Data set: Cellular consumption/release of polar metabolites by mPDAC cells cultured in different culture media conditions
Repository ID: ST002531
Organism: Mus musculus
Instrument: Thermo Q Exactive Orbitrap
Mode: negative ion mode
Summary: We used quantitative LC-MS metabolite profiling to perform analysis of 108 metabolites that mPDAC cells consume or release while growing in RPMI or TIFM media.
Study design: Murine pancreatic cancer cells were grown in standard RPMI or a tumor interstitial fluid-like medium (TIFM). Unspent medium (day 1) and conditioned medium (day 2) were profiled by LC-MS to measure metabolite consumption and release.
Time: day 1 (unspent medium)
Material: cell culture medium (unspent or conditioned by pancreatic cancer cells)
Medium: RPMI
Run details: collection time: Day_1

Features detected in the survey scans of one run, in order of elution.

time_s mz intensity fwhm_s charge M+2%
703 267.109 2.1e4 13 - -
703 416.867 1.9e4 7 - -
703 135.031 1.9e4 17 - -
703 294.400 1.8e4 34 - -
704 254.923 1.8e5 33 - -
704 390.871 1.4e5 26 1 -
704 255.094 2.4e4 10 - -
705 504.870 1.4e5 29 - -
705 176.945 9.1e4 33 - -
705 486.860 7.4e4 29 1 -
707 271.936 5.8e4 26 - -
707 176.953 3.7e4 33 - -
707 444.904 2.5e4 25 - -
708 314.968 4.1e4 28 - -
708 84.012 3.6e4 11 - -
708 582.848 3.2e4 19 - -
708 372.860 3.1e4 25 - -
708 327.073 2.8e4 16 - -
708 423.938 1.9e4 33 - -
709 76.971 1.5e5 10 - -
709 329.142 8.4e4 12 - -
709 235.915 6.4e4 36 - -
709 409.882 6.1e4 31 - -
709 195.073 5.6e4 16 - -
709 294.882 4.8e4 34 - -
709 236.912 4.5e4 34 - -
709 272.934 4.1e4 30 - -
710 175.948 1.1e5 34 - -
710 314.890 5.3e4 26 - -
710 506.868 3.5e4 11 - -
710 196.930 3.0e4 53 - -
710 307.119 2.8e4 48 - -
710 233.976 2.2e4 13 - -
710 186.986 2.1e4 12 - -
710 552.028 1.9e4 14 - -
711 313.893 9.4e4 31 - -
711 265.975 8.4e4 17 - -
711 137.941 5.4e4 14 - -
711 474.051 4.2e4 13 - -
711 94.994 3.9e4 5 - -
